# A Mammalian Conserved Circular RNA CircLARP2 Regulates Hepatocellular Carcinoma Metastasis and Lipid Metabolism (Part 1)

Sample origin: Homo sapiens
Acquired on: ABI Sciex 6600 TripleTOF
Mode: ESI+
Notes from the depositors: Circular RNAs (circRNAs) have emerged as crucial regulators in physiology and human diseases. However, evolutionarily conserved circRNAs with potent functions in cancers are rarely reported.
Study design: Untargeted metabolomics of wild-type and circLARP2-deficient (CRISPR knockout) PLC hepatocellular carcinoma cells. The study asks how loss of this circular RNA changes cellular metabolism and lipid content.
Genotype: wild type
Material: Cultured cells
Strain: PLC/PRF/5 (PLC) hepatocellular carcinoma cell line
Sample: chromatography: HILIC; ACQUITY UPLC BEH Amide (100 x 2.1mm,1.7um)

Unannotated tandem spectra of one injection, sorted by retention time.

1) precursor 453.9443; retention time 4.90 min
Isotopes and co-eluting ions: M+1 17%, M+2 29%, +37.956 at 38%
strong (>30%): 295.9452 257.9929
weak (<5%): 136.9442

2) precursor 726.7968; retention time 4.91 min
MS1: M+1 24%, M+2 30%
strong (>30%): 334.8916 332.8888 236.9182 234.9196
medium (5-30%): 530.8576 432.8623 430.8561 372.8290 136.9360
weak (<5%): 176.8783

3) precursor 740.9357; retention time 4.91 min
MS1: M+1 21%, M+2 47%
strong (>30%): 447.0123 389.9551 349.0270 291.9747 194.0003
medium (5-30%): 544.9988 544.9759 487.9152 332.8939 234.9066

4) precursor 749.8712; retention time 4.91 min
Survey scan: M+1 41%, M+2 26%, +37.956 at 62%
strong (>30%): 591.8868 493.9023 491.8932 395.9272
medium (5-30%): 589.8818 492.9254 491.9462 393.9306 297.9502 295.9500

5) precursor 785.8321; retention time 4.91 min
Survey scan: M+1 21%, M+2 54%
strong (>30%): 589.8784 491.8901 393.9194 295.9476
medium (5-30%): 489.9006 391.9528 389.9579 334.9070 332.8836 194.0022

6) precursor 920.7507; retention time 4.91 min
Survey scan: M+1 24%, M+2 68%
strong (>30%): 626.8140 528.8522 332.8888
medium (5-30%): 430.8678 234.9109

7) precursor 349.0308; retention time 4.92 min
strong (>30%): 193.9983
medium (5-30%): 251.0144

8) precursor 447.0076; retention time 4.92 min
strong (>30%): 193.9964

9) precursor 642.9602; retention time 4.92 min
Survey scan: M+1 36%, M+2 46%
strong (>30%): 349.0322 291.9651 193.9983
medium (5-30%): 447.0034 389.9551 234.9153
weak (<5%): 136.9343

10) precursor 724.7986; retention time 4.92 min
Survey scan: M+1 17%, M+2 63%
strong (>30%): 332.8939 234.9153
medium (5-30%): 528.8392 430.8707
weak (<5%): 136.9393

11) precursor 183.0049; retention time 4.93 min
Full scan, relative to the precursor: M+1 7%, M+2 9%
strong (>30%): 137.0774 120.0509 96.0495 92.0581
medium (5-30%): 124.0514 123.0424 95.0496 91.0551 84.9111 78.0416

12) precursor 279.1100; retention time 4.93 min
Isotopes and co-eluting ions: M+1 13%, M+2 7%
strong (>30%): 201.0525 149.0280 85.0238

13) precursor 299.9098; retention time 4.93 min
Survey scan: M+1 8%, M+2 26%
strong (>30%): 201.9481 201.9321

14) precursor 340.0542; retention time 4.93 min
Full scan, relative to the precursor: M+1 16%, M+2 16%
strong (>30%): 242.0916 242.0763 183.0081
medium (5-30%): 279.9605 242.0129 141.9369 94.9263

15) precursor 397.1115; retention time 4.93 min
strong (>30%): 242.0873 242.0720 183.0043 182.0569
medium (5-30%): 298.9380 257.9950 242.0173 193.9982 193.9865

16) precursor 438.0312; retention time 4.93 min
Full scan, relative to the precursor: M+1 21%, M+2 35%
strong (>30%): 257.9995 242.0785 183.0061
medium (5-30%): 295.9595 295.9377 279.9770 241.9911 176.8726 136.9359 86.9090

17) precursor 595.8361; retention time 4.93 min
strong (>30%): 301.9095 299.9179 297.9476 203.9299 201.9321
medium (5-30%): 397.8839 299.9545 234.9087 176.8745 136.9376

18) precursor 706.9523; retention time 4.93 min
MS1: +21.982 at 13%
strong (>30%): 548.9785 450.9931 393.9164 295.9450 257.9973
medium (5-30%): 491.9085 413.0241 291.9841 194.0119 193.9943

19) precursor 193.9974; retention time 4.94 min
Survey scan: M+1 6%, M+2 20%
strong (>30%): 112.0144 58.9955 40.5759

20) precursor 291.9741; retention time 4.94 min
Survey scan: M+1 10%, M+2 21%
strong (>30%): 194.0021
medium (5-30%): 136.9441 94.9304

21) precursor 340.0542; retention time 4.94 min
strong (>30%): 279.9676 242.0807 183.0119
medium (5-30%): 257.9905 182.0607 176.8652 138.0679

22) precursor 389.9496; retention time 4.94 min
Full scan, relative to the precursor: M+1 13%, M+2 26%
strong (>30%): 193.9963
medium (5-30%): 136.9376

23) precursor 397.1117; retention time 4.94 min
strong (>30%): 242.0763 193.9982 183.0081
medium (5-30%): 195.9938 136.9376 40.9626

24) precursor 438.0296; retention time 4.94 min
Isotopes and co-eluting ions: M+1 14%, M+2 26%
strong (>30%): 257.9905 242.0763 183.0061
medium (5-30%): 295.9643 295.9547 279.9817 279.9605 176.8708 136.9408
weak (<5%): 40.9581

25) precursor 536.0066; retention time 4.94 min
strong (>30%): 242.0763 183.0099
medium (5-30%): 415.0170 295.9474 257.9905
weak (<5%): 340.0517 193.9884 176.8689 138.9378 136.9392

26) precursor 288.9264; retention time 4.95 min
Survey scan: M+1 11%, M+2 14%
strong (>30%): 84.9085

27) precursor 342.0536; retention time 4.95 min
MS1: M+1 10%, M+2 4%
strong (>30%): 40.9617
medium (5-30%): 184.9963 183.0025 182.9930

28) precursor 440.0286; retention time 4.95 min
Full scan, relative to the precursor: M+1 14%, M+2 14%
strong (>30%): 257.9930 244.0812 242.0700 241.9978 185.0059 184.9963 183.0120 183.0044 176.8765 40.9635

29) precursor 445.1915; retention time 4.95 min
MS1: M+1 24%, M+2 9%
strong (>30%): 242.0765 194.0023 191.9818 183.0082
medium (5-30%): 257.9817 193.9925 192.0032 182.0495

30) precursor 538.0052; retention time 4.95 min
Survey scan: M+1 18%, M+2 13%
strong (>30%): 242.0765
medium (5-30%): 295.9621 295.9452 259.9830 257.9884 244.0746 243.0701 185.0020 183.0025 40.9599

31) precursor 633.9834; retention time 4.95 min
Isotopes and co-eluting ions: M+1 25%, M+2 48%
strong (>30%): 242.0765
medium (5-30%): 340.0467 295.9573 234.9261 183.0025
weak (<5%): 377.9476 257.9839 237.9251 176.8709 136.9344

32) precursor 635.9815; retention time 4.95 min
strong (>30%): 242.0721
medium (5-30%): 342.0554 340.0493 297.9502 295.9500 244.0724 236.9161 185.0059 183.0044 176.8709

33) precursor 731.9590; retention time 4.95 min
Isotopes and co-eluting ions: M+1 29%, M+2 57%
strong (>30%): 242.0787
medium (5-30%): 475.9370 438.0320 340.0545 332.8991 295.9355 239.9909 234.9174 183.0082 176.8728

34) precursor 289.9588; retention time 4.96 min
strong (>30%): 191.9857
medium (5-30%): 86.9078

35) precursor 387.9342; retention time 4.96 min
strong (>30%): 191.9818
weak (<5%): 136.9360

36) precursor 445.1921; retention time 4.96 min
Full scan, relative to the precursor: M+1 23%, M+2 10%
strong (>30%): 242.0765 193.9964 191.9799 183.0063
weak (<5%): 258.0088 193.9729 182.0457 136.9426

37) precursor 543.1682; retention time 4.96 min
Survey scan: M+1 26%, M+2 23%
strong (>30%): 242.0809 191.9799 183.0082
medium (5-30%): 347.0268 347.0033 193.9984 193.9729 182.0570 176.8653 136.9327

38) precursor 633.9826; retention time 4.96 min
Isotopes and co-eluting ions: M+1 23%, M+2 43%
strong (>30%): 242.0743
medium (5-30%): 377.9476 340.0701 340.0416 295.9500 234.9196 183.0082
weak (<5%): 377.9640 176.8765 136.9409

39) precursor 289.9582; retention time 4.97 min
strong (>30%): 191.9837
medium (5-30%): 86.9051

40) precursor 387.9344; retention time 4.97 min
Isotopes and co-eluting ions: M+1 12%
strong (>30%): 191.9798
weak (<5%): 136.9458

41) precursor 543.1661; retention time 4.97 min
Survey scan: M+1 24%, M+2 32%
strong (>30%): 242.0786 193.9905 191.9876 183.0043
medium (5-30%): 347.0110 347.0005 346.9900 344.9983 289.9564 258.0019

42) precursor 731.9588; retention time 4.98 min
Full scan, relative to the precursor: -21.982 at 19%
strong (>30%): 475.9276 242.0786
medium (5-30%): 573.9028 438.0230 377.9556 340.0751 340.0570 295.9524 234.9152 176.8671

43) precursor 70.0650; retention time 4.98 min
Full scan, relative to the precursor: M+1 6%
strong (>30%): 70.0659
medium (5-30%): 53.0436

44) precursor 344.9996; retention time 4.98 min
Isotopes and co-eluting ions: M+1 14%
strong (>30%): 191.9876
medium (5-30%): 191.3981 122.0717 81.0418

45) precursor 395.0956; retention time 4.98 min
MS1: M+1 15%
strong (>30%): 296.9467 257.9951 242.0830 242.0742 191.9759 183.0062 176.0141 136.9393 40.9635
medium (5-30%): 94.9250

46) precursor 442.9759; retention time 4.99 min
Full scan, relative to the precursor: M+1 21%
strong (>30%): 191.9778

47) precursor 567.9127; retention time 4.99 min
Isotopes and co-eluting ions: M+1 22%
strong (>30%): 191.9837
medium (5-30%): 371.9585 289.9587 273.9809 257.9928 234.9109
weak (<5%): 178.8705 176.8783 175.9973 136.9475

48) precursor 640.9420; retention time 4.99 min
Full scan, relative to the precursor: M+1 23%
strong (>30%): 347.0188 345.0035 191.9817
medium (5-30%): 444.9972 291.9554 289.9587 242.0895 193.9963 183.0138 176.8802

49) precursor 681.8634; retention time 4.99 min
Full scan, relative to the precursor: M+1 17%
strong (>30%): 387.9347 289.9564 191.9798
medium (5-30%): 332.8964 234.9109
weak (<5%): 485.9120 429.0204 331.0402 193.9924 136.9376

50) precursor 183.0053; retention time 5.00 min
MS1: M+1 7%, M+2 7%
strong (>30%): 124.0483 120.0524 92.0595
medium (5-30%): 137.0790 119.0522 96.0495 95.0468 91.0537 84.9098 69.0322

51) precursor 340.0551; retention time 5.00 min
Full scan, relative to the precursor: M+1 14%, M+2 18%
strong (>30%): 279.9723 257.9995 183.0005 176.0233 176.0047
medium (5-30%): 182.0607 176.8708 137.0741 137.0626 136.9343

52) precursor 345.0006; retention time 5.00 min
strong (>30%): 191.9855
weak (<5%): 162.9097

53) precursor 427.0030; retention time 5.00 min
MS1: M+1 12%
strong (>30%): 191.9778
medium (5-30%): 176.0047

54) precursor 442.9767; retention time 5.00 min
strong (>30%): 191.9797

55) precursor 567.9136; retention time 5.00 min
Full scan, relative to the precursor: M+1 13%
strong (>30%): 191.9817
medium (5-30%): 371.9529 289.9610 273.9854 234.9194 136.9392
weak (<5%): 176.0047

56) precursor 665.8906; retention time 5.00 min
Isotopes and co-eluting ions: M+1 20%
strong (>30%): 387.9401 371.9692 289.9586 191.9817
medium (5-30%): 469.9378 413.0412 316.9297 316.9022 273.9901 234.9216

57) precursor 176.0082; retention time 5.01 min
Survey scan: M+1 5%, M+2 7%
strong (>30%): 161.0711

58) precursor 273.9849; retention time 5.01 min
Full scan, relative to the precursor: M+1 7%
strong (>30%): 191.9836 176.0103
medium (5-30%): 175.9972

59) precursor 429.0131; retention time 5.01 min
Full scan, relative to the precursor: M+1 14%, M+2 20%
strong (>30%): 193.9845 191.9817
medium (5-30%): 176.0066 40.9608
weak (<5%): 192.9818 177.9995 177.0128 167.0192 136.9441 94.9304

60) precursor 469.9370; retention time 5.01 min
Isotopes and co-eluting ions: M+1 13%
strong (>30%): 191.9836
medium (5-30%): 193.9826 176.0121
weak (<5%): 273.9854 195.9978 178.0220 136.9376

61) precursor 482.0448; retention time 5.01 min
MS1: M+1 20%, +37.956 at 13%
strong (>30%): 191.9836
medium (5-30%): 329.0208 176.0084 136.9376

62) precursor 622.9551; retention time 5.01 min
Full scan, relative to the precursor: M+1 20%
strong (>30%): 345.0086 191.9836
medium (5-30%): 468.0936 442.9688 427.0055 329.0309 289.9634 273.9784 176.0047 136.9392

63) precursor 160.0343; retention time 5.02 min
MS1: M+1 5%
strong (>30%): 160.0402 160.0277

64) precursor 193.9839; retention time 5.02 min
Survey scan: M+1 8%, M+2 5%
strong (>30%): 40.9608
medium (5-30%): 85.0121 84.0445

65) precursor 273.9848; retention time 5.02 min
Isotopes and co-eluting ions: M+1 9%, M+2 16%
strong (>30%): 191.9876 176.0103
medium (5-30%): 175.4664 136.9392

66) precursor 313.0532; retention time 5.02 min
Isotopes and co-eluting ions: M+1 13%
strong (>30%): 176.0066 160.0384
weak (<5%): 175.4552

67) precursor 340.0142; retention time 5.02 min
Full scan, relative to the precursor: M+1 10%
strong (>30%): 176.0085
medium (5-30%): 160.0402

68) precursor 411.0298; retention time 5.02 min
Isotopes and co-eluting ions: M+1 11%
strong (>30%): 191.9817 176.0047

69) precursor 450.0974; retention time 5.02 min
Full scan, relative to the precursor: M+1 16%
strong (>30%): 176.0085
medium (5-30%): 313.0591 160.0349
weak (<5%): 297.0824

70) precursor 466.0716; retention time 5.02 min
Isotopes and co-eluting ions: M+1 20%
strong (>30%): 191.9837 176.0066
medium (5-30%): 313.0541
weak (<5%): 329.0183 160.0349 136.9376

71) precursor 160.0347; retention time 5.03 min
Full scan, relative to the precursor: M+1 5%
strong (>30%): 160.0383

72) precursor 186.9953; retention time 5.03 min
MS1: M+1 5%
strong (>30%): 104.9908

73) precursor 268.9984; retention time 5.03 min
strong (>30%): 104.9908

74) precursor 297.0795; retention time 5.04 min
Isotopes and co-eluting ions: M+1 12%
strong (>30%): 160.0348

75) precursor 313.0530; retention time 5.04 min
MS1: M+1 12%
strong (>30%): 176.0084 160.0330
weak (<5%): 176.0625 176.0494

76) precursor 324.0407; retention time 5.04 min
strong (>30%): 160.0348

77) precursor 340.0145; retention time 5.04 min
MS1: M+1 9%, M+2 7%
strong (>30%): 176.0084
medium (5-30%): 160.0348

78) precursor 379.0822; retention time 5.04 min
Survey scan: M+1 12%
strong (>30%): 160.0348

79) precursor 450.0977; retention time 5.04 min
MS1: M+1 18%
strong (>30%): 176.0065
medium (5-30%): 313.0515 202.9758 202.9638 160.0312 120.9687
weak (<5%): 297.0750 203.9740 186.9931 104.9865

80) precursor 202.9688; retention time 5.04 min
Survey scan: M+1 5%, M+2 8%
strong (>30%): 130.0637

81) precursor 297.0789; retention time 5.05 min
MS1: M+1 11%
strong (>30%): 160.0366

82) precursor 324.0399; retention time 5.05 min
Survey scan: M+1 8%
strong (>30%): 160.0348

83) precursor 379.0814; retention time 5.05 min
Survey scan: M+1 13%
strong (>30%): 160.0330

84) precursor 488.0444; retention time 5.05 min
strong (>30%): 160.0330
medium (5-30%): 324.0362 242.0391

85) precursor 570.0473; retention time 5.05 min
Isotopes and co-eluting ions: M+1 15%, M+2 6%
strong (>30%): 324.0413 160.0330
medium (5-30%): 242.0348

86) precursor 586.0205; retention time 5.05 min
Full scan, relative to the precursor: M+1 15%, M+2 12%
strong (>30%): 340.0153 324.0413 176.0084
medium (5-30%): 258.0108 160.0330
weak (<5%): 284.9744 242.0326

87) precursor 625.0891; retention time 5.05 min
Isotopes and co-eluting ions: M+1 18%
strong (>30%): 379.0818
medium (5-30%): 324.0463 297.0774 160.0330

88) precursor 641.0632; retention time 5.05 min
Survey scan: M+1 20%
strong (>30%): 395.0606 379.0818 176.0084
medium (5-30%): 340.0076 324.0337 313.0540 297.0822 160.0312
weak (<5%): 258.0063

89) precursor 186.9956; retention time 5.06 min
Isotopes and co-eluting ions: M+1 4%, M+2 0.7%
strong (>30%): 104.9952

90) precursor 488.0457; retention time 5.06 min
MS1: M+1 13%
strong (>30%): 160.0349
medium (5-30%): 324.0390
weak (<5%): 242.0372

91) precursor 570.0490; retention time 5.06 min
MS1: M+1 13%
strong (>30%): 324.0416 160.0332
medium (5-30%): 242.0350

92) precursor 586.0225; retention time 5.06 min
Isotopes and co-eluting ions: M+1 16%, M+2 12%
strong (>30%): 340.0182 324.0365 176.0067
medium (5-30%): 258.0042 160.0314
weak (<5%): 284.9699 242.0372 202.9700

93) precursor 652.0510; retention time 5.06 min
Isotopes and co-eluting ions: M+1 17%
strong (>30%): 324.0416
medium (5-30%): 160.0332
weak (<5%): 488.0456 242.0372

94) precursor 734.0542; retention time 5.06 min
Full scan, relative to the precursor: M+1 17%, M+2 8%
strong (>30%): 488.0518 324.0416
medium (5-30%): 570.0516 406.0431 160.0367
weak (<5%): 433.0056 269.0029

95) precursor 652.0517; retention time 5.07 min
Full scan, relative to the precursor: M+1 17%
strong (>30%): 324.0416
medium (5-30%): 160.0314
weak (<5%): 488.0550 268.9960 242.0394

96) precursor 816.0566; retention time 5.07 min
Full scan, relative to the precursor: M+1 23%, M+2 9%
strong (>30%): 570.0550 488.0518 324.0416
medium (5-30%): 652.0598 515.0096 433.0115 406.0488 160.0314
weak (<5%): 268.9983

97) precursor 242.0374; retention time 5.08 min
strong (>30%): 160.0382

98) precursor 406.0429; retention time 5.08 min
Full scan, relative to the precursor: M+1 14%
strong (>30%): 160.0329
weak (<5%): 242.0433 104.9936

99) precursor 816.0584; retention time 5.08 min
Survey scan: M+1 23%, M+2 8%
strong (>30%): 570.0506 488.0509 324.0410
medium (5-30%): 652.0263 433.0048 406.0424 160.0329
weak (<5%): 515.0182 268.9978

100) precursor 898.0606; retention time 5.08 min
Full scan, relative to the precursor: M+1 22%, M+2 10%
strong (>30%): 570.0439
medium (5-30%): 734.0527 652.0550 488.0479 324.0486
weak (<5%): 515.0023 406.0338
